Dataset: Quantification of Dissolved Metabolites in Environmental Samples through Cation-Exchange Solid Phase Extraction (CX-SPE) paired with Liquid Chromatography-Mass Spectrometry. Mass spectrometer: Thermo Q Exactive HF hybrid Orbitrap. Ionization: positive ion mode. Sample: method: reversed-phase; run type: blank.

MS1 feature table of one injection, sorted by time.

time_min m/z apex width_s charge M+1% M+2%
0.77 331.062 1.7e5 16 - - -
0.77 283.932 1.5e5 2 - - -
0.77 199.001 1.4e5 5 - - -
0.77 180.380 1.4e5 4 - - -
0.77 177.011 1.2e5 3 - - -
0.77 288.039 1.1e5 3 - - -
0.77 142.596 1.1e5 2 - - -
0.77 245.909 1.1e5 5 - - -
0.77 124.019 3.9e5 4 - - -
0.77 343.090 3.9e5 6 - - -
0.77 255.938 3.8e5 4 - - -
0.77 221.017 3.8e5 4 - - -
0.77 189.034 3.7e5 5 - - -
0.77 231.980 3.4e5 2 - - -
0.77 208.040 3.2e5 8 - - -
0.77 247.943 2.7e5 8 - - -
0.77 200.050 2.7e5 5 - - -
0.77 214.972 2.5e5 5 - - -
0.77 185.050 2.4e5 5 - - -
0.77 226.987 2.3e5 3 - - -
0.77 217.982 2.2e5 4 - - -
0.77 333.062 2.2e5 5 - - -
0.77 179.049 2.2e5 3 - - -
0.77 160.019 2.0e5 3 - - -
0.77 146.980 1.9e5 6 - - -
0.77 109.023 1.9e5 3 - - -
0.77 157.122 1.7e5 17 - - -
0.77 325.080 1.6e5 5 - - -
0.77 147.023 1.6e5 6 - - -
0.77 300.938 1.6e5 10 - - -
0.77 175.030 1.6e5 7 - - -
0.77 175.050 1.5e5 9 - - -
0.77 163.133 1.5e5 11 - - -
0.77 325.962 1.5e5 4 - - -
0.77 238.992 1.4e5 3 - - -
0.77 402.946 1.3e5 7 - - -
0.77 134.039 1.3e5 4 - - -
0.77 113.096 1.3e5 15 - - -
0.77 203.976 1.2e5 3 - - -
0.77 204.045 1.2e5 4 - - -
0.77 160.009 1.0e5 3 - - -
0.78 179.990 3.9e5 4 - - -
0.78 122.547 3.5e5 5 - - -
0.78 213.045 3.5e5 4 - - -
0.78 188.050 3.4e5 3 - - -
0.78 237.988 3.4e5 6 - - -
0.78 346.912 3.2e5 6 - - -
0.78 115.964 2.9e5 7 - - -
0.78 156.991 2.8e5 3 - - -
0.78 139.988 2.7e5 3 - - -
0.78 240.991 2.6e5 2 - - -
0.78 162.045 2.5e5 5 - - -
0.78 100.937 2.4e5 3 - - -
0.78 240.985 2.4e5 2 - - -
0.78 107.960 2.2e5 5 - - -
0.78 214.029 2.2e5 3 - - -
0.78 164.030 2.2e5 6 - - -
0.78 272.943 2.1e5 6 - - -
0.78 338.930 2.1e5 2 - - -
0.78 282.940 2.1e5 5 - - -
0.78 100.510 2.1e5 4 - - -
0.78 190.066 2.0e5 4 - - -
0.78 247.013 2.0e5 3 - - -
0.78 111.969 1.9e5 31 - - -
0.78 220.472 1.9e5 2 - - -
0.78 209.993 1.9e5 5 - - -
0.78 121.008 1.9e5 5 - - -
0.78 265.008 1.8e5 4 - - -
0.78 163.046 1.8e5 6 - - -
0.78 139.029 1.8e5 4 - - -
0.78 462.925 1.7e5 5 - - -
0.78 379.957 1.6e5 6 - - -
0.78 187.018 1.6e5 6 - - -
0.78 251.959 1.5e5 19 - - -
0.78 264.972 1.4e5 4 - - -
0.78 202.066 1.3e5 4 - - -
0.78 151.039 1.2e5 3 - - -
0.78 247.906 1.2e5 4 - - -
0.78 142.123 1.2e5 5 - - -
0.78 149.015 1.1e5 8 - - -
0.78 151.937 1.1e5 5 - - -
0.78 297.012 1.1e5 2 - - -
0.78 146.019 1.1e5 4 - - -
0.78 121.958 3.3e5 5 - - -
0.78 99.513 2.9e5 7 - - -
0.78 302.946 2.8e5 7 - - -
0.78 208.955 2.8e5 34 - - -
0.78 323.967 2.6e5 2 - - -
0.78 270.974 2.6e5 3 - - -
0.78 351.962 2.4e5 5 - - -
0.78 281.003 2.4e5 2 - - -
0.78 150.521 2.3e5 4 - - -
0.78 152.013 2.2e5 4 - - -
0.78 434.931 2.0e5 4 - - -
0.78 310.935 2.0e5 5 - - -
0.78 259.033 1.9e5 4 - - -
0.78 184.982 1.9e5 4 - - -
0.78 188.013 1.9e5 2 - - -
0.78 160.055 1.9e5 2 - - -
0.78 184.986 1.8e5 27 - - -
0.78 189.045 1.6e5 9 - - -
0.78 183.000 1.5e5 5 - - -
0.78 294.000 1.4e5 8 - - -
0.78 194.508 1.4e5 4 - - -
0.78 149.014 1.4e5 7 - - -
0.78 272.956 1.3e5 3 - - -
0.78 186.977 1.2e5 2 - - -
0.78 215.994 1.0e5 10 - - -
0.78 115.016 1.0e5 2 - - -
0.79 121.021 3.4e5 6 - - -
0.79 249.334 3.2e5 2 - - -
0.79 212.977 2.5e5 4 - - -
0.79 174.985 2.5e5 3 - - -
0.79 208.982 2.0e5 3 - - -
0.79 201.990 1.8e5 6 - - -
0.79 244.949 1.7e5 5 - - -
0.79 266.987 1.6e5 8 - - -
0.79 375.626 1.5e5 4 - - -
0.79 253.008 1.4e5 3 - - -
0.79 119.040 1.3e5 7 - - -
0.79 576.889 3.9e5 1 - - -
0.79 302.953 3.7e5 2 - - -
0.79 357.281 3.7e5 3 - - -
0.79 241.662 3.7e5 3 - - -
0.79 340.277 3.0e5 1 - - -
0.79 112.062 3.0e5 2 - - -
0.79 552.900 2.9e5 3 - - -
0.79 559.908 2.7e5 3 - - -
0.79 317.923 2.7e5 3 - - -
0.79 361.950 2.6e5 3 - - -
0.79 369.622 2.5e5 5 3 60 -
0.79 375.606 2.5e5 2 - - -
0.79 334.274 2.5e5 2 - - -
0.79 282.439 2.4e5 4 - - -
0.79 287.431 2.3e5 2 - - -
0.79 307.945 2.1e5 2 - - -
0.79 314.447 2.1e5 3 - - -
0.79 337.936 2.1e5 3 - - -
0.79 156.987 2.0e5 4 - - -
0.79 311.919 1.9e5 3 - - -
0.79 574.400 1.7e5 3 - - -
0.79 371.262 1.4e5 5 - - -
0.79 106.008 1.3e5 6 - - -
0.79 293.947 1.2e5 3 - - -
0.79 377.265 1.1e5 2 - - -
0.79 218.060 1.1e5 2 - - -
0.79 184.003 1.1e5 2 - - -
0.79 336.601 1.1e5 4 - - -
0.79 521.407 1.1e5 2 - - -
0.79 164.067 9.6e4 5 - - -
0.80 363.284 3.2e5 3 - - -
0.80 347.940 2.7e5 4 - - -
0.80 343.966 2.6e5 3 - - -
0.80 343.940 2.3e5 2 3 96 -
0.80 325.955 2.2e5 3 - - -
0.80 199.997 2.1e5 14 - - -
0.80 346.934 1.9e5 3 - - -
0.80 319.591 1.7e5 3 - - -
0.80 126.972 1.7e5 10 - - -
0.80 125.060 1.6e5 20 - - -
0.80 334.939 1.6e5 2 - - -
0.80 333.267 1.6e5 2 - - -
0.80 418.968 1.6e5 3 - - -
0.80 572.876 1.5e5 2 - - -
0.80 369.602 1.5e5 2 - - -
0.80 328.270 1.4e5 3 - - -
0.80 535.405 3.4e5 4 - - -
0.80 553.886 2.4e5 3 - - -
0.80 621.432 2.3e5 2 - - -
0.80 153.074 2.1e5 2 - - -
0.80 412.965 2.0e5 5 - - -
0.80 528.889 1.9e5 6 - - -
0.80 378.934 1.8e5 2 - - -
0.80 364.944 1.4e5 3 - - -
0.80 331.933 1.3e5 2 - - -
0.80 374.590 1.1e5 3 - - -
0.81 219.047 3.1e5 3 - - -
0.81 400.272 2.7e5 3 - - -
0.81 171.055 2.6e5 13 - - -
0.81 390.941 2.2e5 2 - - -
0.81 362.284 2.2e5 3 - - -
0.81 110.522 2.1e5 7 - - -
0.81 491.889 2.1e5 3 - - -
0.81 406.961 2.0e5 3 - - -
0.81 530.905 1.8e5 6 - - -
0.81 336.268 1.8e5 4 - - -
0.81 311.958 1.3e5 2 - - -
0.81 96.961 8.6e4 5 - - -
0.81 351.277 3.1e5 2 - - -
0.81 581.881 1.9e5 6 - - -
0.81 139.982 1.4e5 32 - - -
0.81 173.039 1.4e5 7 - - -
0.81 338.270 1.3e5 2 - - -
0.81 169.122 9.6e4 8 - - -
0.82 148.977 3.7e5 18 - - -
0.82 515.394 2.2e5 5 2 103 -
0.82 220.472 1.2e5 5 - - -
0.82 184.946 1.1e5 3 - - -
0.82 184.043 9.5e4 6 - - -
0.82 147.990 7.7e4 3 - - -
0.82 137.988 2.8e5 7 - - -
0.82 156.024 1.7e5 5 - - -
0.82 109.102 1.6e5 30 - - -
0.82 169.977 1.4e5 6 - - -
0.82 348.958 1.3e5 6 - - -
0.82 195.994 8.8e4 2 - - -
0.82 157.898 8.6e4 2 - - -
0.82 143.920 7.4e4 4 - - -
0.83 551.418 1.6e5 4 - - -
0.83 630.438 1.4e5 6 - - -
0.83 176.030 1.3e5 3 - - -
0.83 358.936 8.2e4 5 - - -
0.83 224.128 1.1e5 2 - - -
0.83 294.982 9.0e4 2 - - -
0.83 276.514 8.4e4 4 - - -
0.83 136.062 8.1e4 2 - - -
0.84 157.083 2.2e5 4 - - -
0.84 139.074 1.7e5 6 - - -
0.84 190.945 7.9e4 2 - - -
0.84 99.081 2.4e5 13 - - -
0.84 184.019 8.4e4 3 - - -
0.85 128.951 2.8e5 18 - - -
0.85 192.160 1.0e5 3 - - -
0.85 103.095 9.3e4 2 - - -
0.85 164.067 9.0e4 2 - - -
0.85 208.985 8.3e4 4 - - -
0.85 180.073 7.7e4 2 - - -
0.85 167.107 7.5e4 5 - - -
0.85 98.995 7.0e4 2 - - -
0.85 218.061 6.8e4 2 - - -
0.85 150.976 6.0e4 2 - - -
0.85 114.972 2.5e5 38 - - -
0.85 232.527 1.7e5 5 - - -
0.85 267.508 1.5e5 4 - - -
0.85 251.934 7.8e4 3 - - -
0.85 159.932 7.7e4 3 - - -
0.85 232.040 6.3e4 2 - - -
0.86 218.529 2.7e5 7 - - -
0.86 237.032 1.6e5 4 - - -
0.86 139.988 1.4e5 2 - - -
0.86 216.518 1.4e5 4 - - -
0.86 227.983 7.8e4 4 - - -
0.86 153.128 7.2e4 4 - - -
0.86 149.035 6.3e4 3 - - -
0.86 199.001 6.0e4 2 - - -
0.86 423.019 1.9e5 5 - - -
0.86 558.408 1.8e5 10 - - -
0.86 191.023 1.3e5 3 - - -
0.86 252.974 8.3e4 3 - - -
0.86 123.117 8.2e4 5 - - -
0.87 129.052 2.0e5 7 - - -
0.87 269.657 1.3e5 2 - - -
0.87 413.035 1.2e5 5 - - -
0.87 163.056 1.1e5 2 - - -
0.87 395.025 1.0e5 4 - - -
0.87 137.060 8.4e4 5 - - -
0.87 324.432 7.5e4 2 - - -
0.87 146.019 6.1e4 2 - - -
0.87 149.016 6.0e4 2 - - -
0.87 176.972 3.2e5 105 - - -
0.87 123.023 7.7e4 2 - - -
0.87 124.048 7.1e4 2 - - -
0.88 242.003 1.0e5 3 - - -
0.88 102.055 9.0e4 8 - - -
0.88 264.972 8.5e4 5 - - -
0.88 226.053 2.2e5 190 - - -
0.88 146.118 2.1e5 3 - - -
0.88 214.906 6.0e4 3 - - -
0.89 120.981 2.8e5 13 - - -
0.89 168.096 2.3e5 2 - - -
0.89 256.000 1.8e5 4 - - -
0.89 316.053 1.0e5 5 - - -
0.89 223.097 9.8e4 5 - - -
0.90 537.895 3.7e5 8 - - -
0.90 184.969 3.3e5 3 - - -
0.90 99.004 2.5e5 2 - - -
0.90 180.087 1.5e5 7 - - -
0.90 200.973 1.4e5 123 - - -
0.90 126.998 1.2e5 3 - - -
0.90 231.995 9.2e4 2 - - -
0.90 252.960 6.9e4 5 - - -
0.90 119.086 5.4e4 2 - - -
0.90 132.102 3.8e5 2 - - -
0.90 173.100 2.8e5 1 - - -
0.90 138.091 2.6e5 1 - - -
0.90 90.948 1.9e5 8 - - -
0.90 170.078 1.9e5 1 - - -
0.90 170.060 1.8e5 1 - - -
0.90 130.123 1.8e5 1 - - -
0.90 165.046 1.8e5 12 - - -
0.90 152.071 1.6e5 3 - - -
0.90 169.084 1.6e5 2 - - -
0.90 124.015 1.3e5 22 - - -
0.90 203.013 1.2e5 3 - - -
0.90 159.011 1.2e5 25 - - -
0.90 98.097 1.1e5 15 - - -
0.90 214.029 1.1e5 13 - - -
0.90 106.008 7.8e4 2 - - -
0.90 134.039 7.7e4 4 - - -
0.90 147.990 7.6e4 2 - - -
0.91 194.043 3.9e5 2 - - -
0.91 130.050 2.7e5 2 - - -
0.91 175.018 1.6e5 3 - - -
0.91 138.055 1.3e5 3 - - -
0.91 110.009 1.2e5 42 - - -
0.91 165.055 1.1e5 2 - - -
0.91 127.112 9.0e4 6 - - -
0.91 225.125 3.6e5 2 - - -
0.91 176.032 3.6e5 2 - - -
0.91 139.050 2.9e5 1 - - -
0.91 209.006 2.5e5 2 - - -
0.91 93.070 2.0e5 2 - - -
0.91 150.091 1.5e5 4 - - -
0.91 220.051 1.1e5 5 - - -
0.91 109.065 7.1e4 4 - - -
0.92 98.012 3.8e5 2 - - -
0.92 219.036 3.7e5 2 - - -
0.92 572.908 3.7e5 1 - - -
0.92 219.004 3.3e5 2 - - -
0.92 225.022 3.1e5 2 - - -
0.92 245.036 3.0e5 2 - - -
0.92 116.522 2.9e5 1 - - -
0.92 319.978 2.7e5 2 - - -
0.92 219.050 2.7e5 1 - - -
0.92 236.013 2.6e5 1 - - -
0.92 191.010 2.6e5 2 - - -
0.92 200.994 2.5e5 2 - - -
0.92 115.038 2.5e5 2 - - -
0.92 241.014 2.5e5 2 - - -
0.92 251.021 2.1e5 1 - - -
0.92 137.082 2.0e5 2 - - -
0.92 115.047 1.9e5 2 - - -
0.92 141.047 1.7e5 6 - - -
0.92 255.052 1.7e5 2 - - -
0.92 163.123 1.6e5 1 - - -
0.92 264.995 1.6e5 1 - - -
0.92 235.007 1.5e5 1 - - -
0.92 390.103 1.2e5 1 - - -
0.92 166.086 1.2e5 4 - - -
0.92 137.035 1.0e5 2 - - -
0.92 93.058 1.0e5 2 - - -
0.92 123.081 9.8e4 8 - - -
0.92 182.015 8.6e4 2 - - -
0.92 139.034 3.1e5 2 - - -
0.92 174.149 3.0e5 2 - - -
0.92 99.031 2.5e5 2 - - -
0.92 240.123 2.0e5 3 - - -
0.92 217.998 1.8e5 2 - - -
0.92 170.118 1.2e5 3 - - -
0.92 111.044 1.0e5 12 - - -
0.93 192.016 3.6e5 2 - - -
0.93 206.054 3.3e5 2 - - -
0.93 131.039 3.0e5 2 - - -
0.93 197.027 2.2e5 2 - - -
0.93 248.038 1.9e5 2 - - -
0.93 232.036 1.6e5 2 - - -
0.93 207.011 1.5e5 2 - - -
0.93 406.105 1.5e5 1 - - -
0.93 110.526 1.5e5 3 - - -
0.93 208.014 1.3e5 2 - - -
0.93 289.075 1.3e5 1 - - -
0.93 424.116 1.1e5 2 - - -
0.93 552.915 9.7e4 3 - - -
0.93 284.032 8.9e4 2 - - -
0.93 380.961 8.8e4 3 - - -
0.93 213.277 7.4e4 4 - - -
0.93 209.021 3.6e5 2 - - -
0.93 561.920 2.9e5 3 - - -
0.93 243.059 2.9e5 2 - - -
0.93 233.043 2.8e5 2 - - -
0.93 582.433 2.8e5 2 - - -
0.93 104.031 2.7e5 2 - - -
0.93 283.058 2.7e5 2 - - -
0.93 115.539 2.4e5 2 - - -
0.93 208.050 2.2e5 2 - - -
0.93 222.536 2.1e5 6 - - -
0.93 133.086 2.1e5 2 - - -
0.93 271.012 2.1e5 2 - - -
0.93 182.032 2.1e5 2 - - -
0.93 248.035 1.9e5 2 - - -
0.93 142.547 1.8e5 2 - - -
0.93 297.107 1.7e5 2 - - -
0.93 375.054 1.6e5 1 - - -
0.93 275.076 1.4e5 2 - - -
0.93 201.004 1.3e5 3 - - -
0.93 239.028 1.3e5 2 - - -
0.93 158.036 1.2e5 2 - - -
0.93 187.030 1.0e5 2 - - -
0.93 259.032 9.4e4 2 - - -
0.93 230.085 7.7e4 8 - - -
0.94 133.541 3.0e5 2 - - -
0.94 235.040 2.3e5 2 - - -
0.94 187.058 2.2e5 2 - - -
0.94 230.024 1.9e5 3 - - -
0.94 261.016 1.5e5 3 - - -
0.94 104.043 1.4e5 2 - - -
0.94 165.076 1.3e5 2 - - -
0.94 119.531 1.1e5 2 - - -
0.94 350.277 9.3e4 5 - - -
0.94 182.102 1.8e5 2 - - -
